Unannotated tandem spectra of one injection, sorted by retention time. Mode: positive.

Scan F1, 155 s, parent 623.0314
623.0314   100; 540.0034   77; 477.9856   29; 558.0154   26; 475.9902   17; 393.9633   16; 455.9822   15; 413.9705   11; 415.9669   10; 541.0067   9; 331.9441   8; 351.9516   6; 289.9315   5; 457.9784   5; 353.9466   3; 269.9245   3; 478.9835   3

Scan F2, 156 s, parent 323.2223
168.0805   100; 136.0509   76; 185.1086   22; 169.0838   10; 137.0540   7; 153.0795   7; 108.0520   6; 93.0396   2; 150.0677   2

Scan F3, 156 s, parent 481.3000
481.2995   100; 345.2055   16; 343.1898   7; 346.2089   4; 344.1931   1; 479.2842   1; 178.1021   1

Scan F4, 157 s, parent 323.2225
168.0806   100; 136.0509   80; 185.1086   21; 169.0836   11; 153.0793   8; 137.0547   7; 108.0524   6; 93.0397   4

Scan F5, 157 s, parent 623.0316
623.0322   100; 540.0040   80; 477.9854   27; 558.0157   26; 475.9903   17; 393.9634   16; 455.9824   16; 415.9670   11; 413.9715   10; 541.0068   9; 331.9444   8; 351.9527   7; 457.9794   5; 289.9315   5; 353.9473   4

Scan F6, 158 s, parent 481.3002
481.2998   100; 345.2059   14; 343.1901   8; 346.2095   3; 344.1936   2; 479.2851   2; 178.1024   1; 478.2885   1; 478.7917   1

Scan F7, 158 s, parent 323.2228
168.0806   100; 136.0509   80; 185.1087   19; 169.0837   10; 153.0797   9; 137.0546   8; 108.0525   7; 186.1118   3; 93.0394   3; 108.0161   2; 150.0683   2

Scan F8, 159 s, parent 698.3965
290.1267   100; 164.0853   93; 417.2324   22; 99.0146   17; 291.1301   17; 262.1301   13; 165.0886   10; 418.2353   6; 224.1486   3; 544.3356   3

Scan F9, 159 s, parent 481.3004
481.3001   100; 345.2057   12; 343.1901   11; 479.2852   3; 344.1938   2; 346.2094   2; 178.1022   1; 478.2923   1; 478.7925   1

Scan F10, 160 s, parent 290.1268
164.0851   100; 99.0145   52; 165.0884   10; 149.0600   5; 100.0177   3; 121.0385   2; 132.0556   2

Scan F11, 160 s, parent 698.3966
290.1266   100; 164.0853   97; 417.2323   22; 99.0146   19; 291.1302   18; 262.1300   12; 165.0887   11; 418.2356   6; 224.1481   4; 544.3355   3; 263.1332   2

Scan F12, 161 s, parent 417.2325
164.0853   100; 99.0145   21; 165.0885   12; 290.1266   11; 121.0386   3; 262.1304   3

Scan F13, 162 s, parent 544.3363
164.0853   100; 290.1265   54; 99.0146   23; 224.1479   15; 165.0885   12; 291.1302   10; 262.1303   8; 156.0793   7; 417.2320   5; 128.0811   5; 283.1883   2; 225.1517   2

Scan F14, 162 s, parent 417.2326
164.0855   100; 99.0146   23; 165.0889   11; 290.1267   10; 121.0384   3; 262.1305   3

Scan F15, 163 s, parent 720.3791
720.3790   100; 431.2400   5; 312.1106   4; 368.6673   2; 717.3701   1; 432.2436   1; 717.8723   1; 369.1692   1; 313.1151   1; 282.0773   1; 718.3728   1; 622.3378   1; 556.2539   1

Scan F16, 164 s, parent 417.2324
164.0853   100; 99.0146   23; 165.0887   12; 290.1266   10; 121.0381   3; 262.1303   3

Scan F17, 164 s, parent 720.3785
720.3786   100; 431.2401   4; 312.1103   4; 368.6669   2; 717.3708   1; 432.2430   1; 717.8701   1; 369.1690   1; 313.1137   1; 622.3388   1; 718.3701   1; 556.2558   1

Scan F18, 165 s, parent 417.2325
164.0854   100; 99.0147   23; 165.0887   12; 290.1268   10; 121.0384   3; 262.1293   3

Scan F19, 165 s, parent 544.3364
164.0853   100; 290.1266   52; 99.0146   25; 224.1480   15; 165.0886   11; 291.1300   9; 262.1302   8; 156.0795   6; 417.2321   5; 128.0813   5; 283.1890   2; 225.1515   2

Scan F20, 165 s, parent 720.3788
720.3788   100; 431.2400   5; 312.1103   4; 368.6672   2; 432.2433   1; 717.3695   1; 313.1140   1; 717.8710   1; 622.3390   1; 369.1689   1; 718.3729   1

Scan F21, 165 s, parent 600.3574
156.0795   100; 128.0815   94; 283.1892   22; 164.0853   20; 446.2956   19; 157.0828   9; 129.0846   8; 447.3005   5; 284.1924   4; 319.1902   4; 182.1705   3; 255.1921   3; 224.1475   3; 301.1801   3; 100.0828   2; 165.0883   2

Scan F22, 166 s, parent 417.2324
164.0853   100; 99.0147   25; 165.0887   12; 290.1265   8; 121.0383   3; 262.1300   2

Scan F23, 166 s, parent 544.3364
164.0853   100; 290.1265   51; 99.0146   24; 224.1482   16; 165.0886   11; 291.1303   9; 262.1300   8; 156.0795   7; 417.2324   5; 128.0812   4; 225.1516   2; 283.1888   2

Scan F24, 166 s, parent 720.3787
720.3787   100; 431.2398   5; 312.1099   4; 368.6669   2; 432.2435   1; 717.3699   1; 622.3400   1; 717.8713   1; 556.2556   1; 369.1682   1; 313.1139   1; 718.3714   1

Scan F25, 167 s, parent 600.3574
156.0794   100; 128.0814   95; 283.1890   24; 164.0854   19; 446.2961   17; 157.0828   9; 129.0843   8; 447.2993   5; 284.1944   4; 182.1707   4; 255.1935   3; 100.0830   3; 224.1485   3; 319.1909   3; 301.1794   2; 165.0888   2

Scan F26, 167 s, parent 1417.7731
720.3785   100; 721.3817   41; 722.3814   13; 723.3822   3

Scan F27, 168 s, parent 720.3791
720.3792   100; 431.2403   5; 312.1106   5; 432.2445   1; 368.6670   1; 313.1137   1; 622.3397   1; 556.2556   1; 717.3710   1; 369.1685   1; 400.1961   1

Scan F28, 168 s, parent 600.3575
156.0795   100; 128.0815   98; 283.1892   23; 164.0855   22; 446.2960   17; 157.0825   10; 129.0849   9; 447.3005   5; 100.0819   4; 182.1712   4; 284.1930   3; 319.1910   3; 224.1476   3; 255.1922   3; 301.1795   2; 72.0107   2

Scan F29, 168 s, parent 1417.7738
720.3790   100; 721.3822   41; 722.3826   14; 723.3841   3

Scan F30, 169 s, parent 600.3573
128.0813   100; 156.0795   94; 283.1893   19; 164.0849   19; 446.2965   13; 157.0830   8; 129.0852   7; 447.2997   4; 319.1924   4; 284.1925   3; 100.0824   3; 301.1806   3; 182.1717   3; 165.0890   2; 368.6694   2; 255.1943   2

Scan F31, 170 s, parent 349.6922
128.0814   100; 99.0147   59; 164.0852   48; 156.0792   46; 129.0848   8; 283.1890   6; 165.0887   5; 100.0828   4; 157.0831   4; 100.0179   3; 72.0110   3; 290.1261   3; 182.1706   2

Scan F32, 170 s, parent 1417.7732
720.3787   100; 721.3819   41; 722.3817   13; 723.3851   3

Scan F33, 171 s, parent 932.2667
932.2654   100; 896.2880   77; 481.1588   48; 438.1067   38; 897.2922   35; 898.2858   34; 421.1358   28; 836.2671   21; 838.2658   16; 899.2892   15; 567.0976   12; 482.1628   12; 837.2690   10; 440.1042   10; 439.1087   8; 352.1652   8; 872.2466   6; 422.1357   6; 874.2429   6; 481.2979   5; 482.3043   5; 483.1584   5; 569.0957   4; 839.2700   4; 900.2877   4; 875.2432   3; 568.0966   3; 210.0412   3

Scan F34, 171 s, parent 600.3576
128.0815   100; 156.0791   85; 446.2960   26; 283.1895   19; 164.0846   12; 565.2435   11; 157.0827   11; 129.0856   9; 368.6657   6; 255.1917   6; 182.1715   6; 447.3079   4; 105.0423   4; 291.1963   4; 253.1198   3; 566.2545   3; 301.1747   3; 481.3064   3; 597.2609   3; 234.1031   3; 598.2709   3

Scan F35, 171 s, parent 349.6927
128.0815   100; 99.0146   50; 156.0796   40; 164.0854   38; 129.0842   6; 283.1891   4; 100.0831   4; 165.0891   4; 157.0820   4; 100.0183   3; 155.0407   3; 290.1266   3; 182.1693   3; 72.0103   2

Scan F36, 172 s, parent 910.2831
210.0409   100; 228.0526   57; 399.1522   46; 140.0830   36; 200.1093   35; 200.0189   23; 182.0075   18; 214.0366   16; 587.2175   15; 171.9839   15; 852.2638   14; 196.0232   14; 623.1955   14; 850.2639   13; 400.1530   13; 625.1904   13; 481.1576   12; 211.0427   11; 910.2786   10; 158.0952   10; 452.1022   10; 851.2698   8; 481.2952   8; 814.2944   8; 434.0916   8; 270.1554   8; 685.2150   8; 454.0964   7

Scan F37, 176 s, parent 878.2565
214.0364   100; 196.0240   89; 140.0826   82; 367.0332   63; 171.9846   63; 200.1101   54; 591.0767   48; 593.0760   44; 820.2327   43; 878.2529   41; 818.2354   41; 594.1932   38; 782.2592   33; 519.0184   27; 207.0155   26; 385.0454   25; 746.1725   23; 349.0215   21; 819.2365   21; 636.2047   20; 555.1021   19; 481.3010   18; 153.9730   18; 806.1984   18; 748.1766   18; 592.0812   16; 158.0958   16; 521.0154   15

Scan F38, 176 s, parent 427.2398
367.2162   100; 368.2188   19; 425.2199   15; 307.1902   11; 394.1857   10; 392.1870   9; 424.2173   9; 393.1898   9; 395.1896   6; 133.0766   5; 337.1951   3; 119.0597   3; 227.1628   3; 356.2073   3; 369.2184   3; 109.0745   3; 159.0977   3; 109.0366   3; 353.1653   3; 107.0577   2; 215.1600   2; 145.0758   2; 175.1290   2; 147.0935   2

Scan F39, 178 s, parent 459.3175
457.2998   100; 168.0808   69; 185.1084   39; 136.0510   29; 321.2054   24; 345.2059   14; 319.1898   10; 153.0784   10; 169.0849   9; 323.2217   6; 322.2102   6; 137.0551   4; 320.1915   4; 109.0735   4; 186.1134   3; 346.2119   2; 140.0838   2

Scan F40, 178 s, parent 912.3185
912.3177   100; 481.1591   46; 421.1340   25; 910.3000   24; 852.2986   23; 418.1619   19; 481.2961   13; 482.1578   11; 457.3046   11; 422.1454   8; 583.1269   7; 292.1377   7; 854.3008   7; 352.1630   7; 452.1234   7; 455.1368   7; 853.3053   7; 454.1410   6; 510.3935   6; 483.1598   6; 816.3217   6; 850.2882   6; 456.1363   5; 419.1597   5; 876.3499   4; 482.3022   4; 817.3394   4; 584.1271   4

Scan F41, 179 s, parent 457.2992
457.2987   100; 168.0800   22; 345.2056   14; 185.1095   11; 319.1879   10; 136.0507   8; 321.2047   6; 323.2221   3; 346.2120   3; 153.0791   3; 320.1904   2; 455.2840   2; 109.0731   2; 186.1104   2; 169.0834   1; 196.0607   1; 157.0773   1; 455.3236   1; 322.2131   1; 291.1882   1; 343.1953   1; 156.0789   1; 169.0269   1

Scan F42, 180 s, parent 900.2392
900.2347   100; 804.2434   81; 864.2639   71; 806.2341   42; 805.2497   36; 866.2628   32; 865.2688   22; 807.2373   21; 840.2177   21; 867.2687   20; 457.2962   18; 842.2107   17; 424.0947   12; 403.1277   11; 470.2603   11; 469.3036   11; 844.2211   11; 671.2309   11; 506.2228   10; 843.2141   10; 248.1109   9; 413.2217   8

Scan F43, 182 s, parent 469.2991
469.2992   100; 331.1906   22; 332.1932   5; 400.2413   1; 398.2424   1; 120.0761   1; 230.0788   1; 159.0597   1; 148.0115   1; 333.1859   1; 143.0636   1; 467.2842   1; 186.0897   1; 119.0590   1; 315.1601   1; 168.0806   1; 109.0738   1; 93.0385   1; 142.0586   1

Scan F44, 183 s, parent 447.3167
168.0806   100; 136.0510   65; 185.1085   61; 309.2061   57; 153.0793   16; 169.0835   11; 310.2093   10; 186.1119   7; 137.0546   6; 291.1940   4; 277.1786   4; 154.0811   2

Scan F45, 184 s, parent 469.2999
469.2993   100; 331.1896   20; 332.1941   5; 345.2069   3; 333.2008   1; 346.2072   1

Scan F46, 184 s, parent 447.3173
168.0804   100; 136.0511   66; 185.1087   55; 309.2062   42; 153.0799   16; 169.0844   10; 323.2222   8; 310.2092   7; 137.0536   6; 186.1122   5; 277.1780   4; 291.1947   2

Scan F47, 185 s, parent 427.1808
427.1796   100; 409.1674   15; 395.1529   13; 411.1680   4; 155.0063   4; 337.1945   4; 121.0377   3; 397.1509   3; 145.0785   3; 396.1582   3; 109.0718   3; 119.0571   3; 163.1243   2; 425.2553   2; 129.0437   2; 285.1265   2; 181.0857   2; 155.0628   2; 253.0647   2; 81.0367   2; 225.1144   2

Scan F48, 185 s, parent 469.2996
469.2992   100; 331.1898   14; 345.2057   12; 346.2096   3; 332.1934   2; 467.2849   1; 168.0817   1

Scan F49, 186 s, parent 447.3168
168.0807   100; 136.0510   61; 185.1087   58; 309.2059   31; 323.2221   22; 153.0791   14; 169.0840   10; 186.1122   7; 310.2088   6; 324.2259   5; 137.0546   5; 291.1943   3

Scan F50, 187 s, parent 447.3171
168.0805   100; 185.1087   62; 136.0510   60; 323.2229   26; 309.2055   24; 153.0791   15; 169.0840   11; 186.1121   7; 324.2247   6; 137.0538   5; 310.2082   5; 291.1951   3

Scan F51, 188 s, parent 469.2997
469.2992   100; 345.2051   19; 331.1889   9; 346.2090   4; 332.1904   2; 467.2862   1; 136.0511   1; 168.0813   1; 347.2085   1

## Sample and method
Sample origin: Moorena bouillonii
Mass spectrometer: impact HD
This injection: setting: Saipan; extract: dichloromethane-methanol (2:1); shrimp association: shrimp; latitude and longitude as deposited: 15.16 N, 145.76 E; material: cyanobacterial biomass
Study: Moorena bouillonii extracts
Tags: Cyanobacterium, Moorena bouillonii
Accession: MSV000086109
